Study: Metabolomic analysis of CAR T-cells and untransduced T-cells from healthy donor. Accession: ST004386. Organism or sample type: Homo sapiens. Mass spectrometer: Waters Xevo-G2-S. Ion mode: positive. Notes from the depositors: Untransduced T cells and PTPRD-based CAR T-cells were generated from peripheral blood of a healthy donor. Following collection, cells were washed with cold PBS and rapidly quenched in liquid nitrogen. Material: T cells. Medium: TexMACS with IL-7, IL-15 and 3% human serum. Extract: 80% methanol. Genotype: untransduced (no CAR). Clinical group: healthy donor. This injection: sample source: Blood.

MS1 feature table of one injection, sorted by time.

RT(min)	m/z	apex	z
5.09	625.987	1.2e5	2
5.09	779.635	1.1e5	-
5.09	841.135	1.1e5	-
5.09	1000.777	1.1e5	-
5.09	1254.957	1.1e5	2
5.09	619.751	1.1e5	-
5.09	608.238	1.1e5	-
5.09	638.781	1.1e5	-
5.09	779.463	1.1e5	3
5.09	608.361	1.0e5	-
5.09	635.376	1.0e5	-
5.09	1004.767	1.0e5	-
5.09	662.000	1.0e5	-
5.09	691.557	9.9e4	1
5.09	638.981	9.8e4	-
5.09	818.494	9.8e4	-
5.09	1013.569	9.6e4	-
5.09	1013.370	9.5e4	-
5.09	635.577	9.1e4	-
5.09	707.133	9.0e4	1
5.09	676.263	8.9e4	1
5.09	720.835	8.8e4	1
5.09	778.445	8.8e4	2
5.09	825.318	8.7e4	-
5.09	1008.761	8.7e4	1
5.09	552.439	8.6e4	-
5.09	624.366	8.5e4	-
5.09	843.301	8.4e4	3
5.09	608.111	8.2e4	2
5.09	552.550	8.2e4	-
5.09	843.129	8.1e4	3
5.09	745.445	7.9e4	2
5.09	628.110	7.8e4	-
5.09	844.123	7.7e4	-
5.09	552.329	7.6e4	3
5.09	668.401	7.6e4	-
5.09	1013.166	7.5e4	1
5.09	703.590	7.5e4	-
5.09	779.967	7.5e4	-
5.09	624.240	7.4e4	-
5.09	627.983	7.3e4	-
5.09	818.293	7.2e4	-
5.09	786.302	7.1e4	-
5.09	682.244	7.1e4	-
5.09	1008.959	7.0e4	1
5.09	818.692	7.0e4	-
5.09	720.693	6.8e4	1
5.09	608.490	6.8e4	-
5.09	677.121	6.8e4	-
5.09	805.981	6.7e4	3
5.09	658.394	6.6e4	-
5.09	826.505	6.6e4	2
5.09	639.182	6.5e4	-
5.09	1013.770	6.4e4	-
5.09	825.650	6.4e4	-
5.09	825.153	6.3e4	3
5.09	628.235	6.3e4	-
5.09	682.078	6.3e4	3
5.09	635.777	6.3e4	-
5.09	807.643	6.3e4	3
5.09	668.544	6.3e4	-
5.09	767.795	6.2e4	3
5.09	792.680	6.2e4	-
5.09	638.581	6.1e4	-
5.09	826.246	6.1e4	2
5.09	723.113	6.0e4	1
5.09	627.859	6.0e4	2
5.09	294.885	6.0e4	3
5.09	1012.964	5.9e4	1
5.09	668.259	5.9e4	-
5.09	827.543	5.8e4	-
5.09	624.489	5.7e4	-
5.09	690.698	5.7e4	-
5.09	668.686	5.6e4	-
5.09	635.176	5.4e4	-
5.09	1266.461	5.4e4	-
5.09	792.481	5.4e4	-
5.09	1008.558	5.3e4	1
5.09	703.759	5.3e4	-
5.09	745.195	5.2e4	2
5.09	770.062	5.2e4	-
5.09	692.408	5.2e4	-
5.09	657.988	5.1e4	-
5.09	786.135	5.1e4	3
5.09	1266.711	5.0e4	-
5.09	712.849	5.0e4	-
5.09	767.625	4.9e4	3
5.09	818.893	4.9e4	-
5.09	1009.161	4.9e4	1
5.09	723.258	4.7e4	-
5.09	691.698	4.6e4	-
5.09	807.476	4.6e4	3
5.09	841.470	4.6e4	3
5.09	805.813	4.5e4	3
5.09	625.859	4.4e4	-
5.09	624.115	4.4e4	2
5.09	840.471	4.4e4	-
5.09	792.882	4.3e4	-
5.09	673.974	4.1e4	-
5.09	721.115	4.0e4	-
5.09	723.833	4.0e4	-
5.09	869.914	3.9e4	-
5.09	769.859	3.9e4	-
5.09	696.919	3.8e4	-
5.09	668.834	3.7e4	-
5.09	1256.709	3.7e4	-
5.09	674.121	3.7e4	-
5.09	723.402	3.6e4	-
5.09	882.644	3.6e4	-
5.09	1011.957	3.5e4	-
5.09	626.739	3.4e4	-
5.09	585.303	3.4e4	-
5.09	623.495	3.3e4	-
5.09	1017.763	3.3e4	-
5.09	936.052	3.3e4	2
5.09	626.864	3.2e4	-
5.09	1011.559	3.2e4	-
5.09	870.117	3.1e4	-
5.09	725.259	2.7e4	-
5.11	718.265	1.5e5	-
5.11	712.988	1.3e5	1
5.11	840.637	1.2e5	3
5.11	722.972	7.8e4	1
5.11	720.973	7.1e4	-
5.11	697.415	5.3e4	-
5.11	697.556	5.0e4	-
5.11	658.250	4.3e4	-
5.11	724.265	4.2e4	-
5.11	721.263	3.3e4	-
5.11	721.553	2.9e4	-
5.13	363.193	5.5e4	-
5.18	525.918	3.9e4	-
5.18	790.138	3.1e4	3
5.18	525.719	3.0e4	-
5.20	289.149	1.3e5	1
5.20	790.305	4.0e4	-
5.20	677.549	3.9e4	-
5.20	677.691	3.5e4	-
5.20	677.405	3.1e4	-
5.23	280.207	5.8e4	3
5.23	841.482	5.3e4	-
5.23	841.648	4.8e4	-
5.23	419.810	4.5e4	2
5.23	583.426	3.8e4	2
5.23	721.415	3.1e4	-
5.25	229.116	2.3e5	-
5.25	183.094	1.6e5	2
5.25	202.102	1.3e5	-
5.25	372.289	1.1e5	-
5.25	297.148	8.8e4	-
5.25	258.136	7.7e4	-
5.25	393.224	3.1e4	-
5.25	212.127	2.9e4	-
5.29	423.255	1.6e5	1
5.29	416.262	4.4e4	-
5.31	727.936	3.3e4	3
5.33	707.124	2.3e5	-
5.33	1234.737	2.2e5	2
5.33	827.322	2.2e5	3
5.33	1235.490	2.2e5	-
5.33	689.988	2.0e5	-
5.33	690.131	2.0e5	-
5.33	549.220	1.9e5	-
5.33	709.563	1.8e5	-
5.33	549.890	1.8e5	-
5.33	709.419	1.7e5	-
5.33	711.990	1.7e5	-
5.33	689.845	1.7e5	-
5.33	788.489	1.5e5	-
5.33	995.781	1.5e5	1
5.33	992.786	1.5e5	-
5.33	995.983	1.5e5	1
5.33	713.984	1.4e5	1
5.33	788.288	1.4e5	1
5.33	690.274	1.4e5	-
5.33	992.986	1.4e5	-
5.33	830.658	1.3e5	3
5.33	829.654	1.3e5	-
5.33	992.586	1.2e5	-
5.33	996.183	1.2e5	1
5.33	788.689	1.1e5	-
5.33	993.187	1.1e5	-
5.33	995.582	1.1e5	1
5.33	707.274	1.1e5	-
5.33	827.158	1.0e5	-
5.33	709.277	1.0e5	-
5.33	714.127	1.0e5	-
5.33	712.134	9.5e4	-
5.33	711.274	9.4e4	1
5.33	1234.487	9.3e4	-
5.33	657.242	8.8e4	-
5.33	676.091	8.6e4	-
5.33	690.418	8.6e4	-
5.33	657.074	8.3e4	3
5.33	774.080	7.9e4	-
5.33	675.924	7.7e4	3
5.33	774.280	7.6e4	-
5.33	788.891	6.7e4	-
5.33	998.976	6.6e4	1
5.33	998.775	6.6e4	-
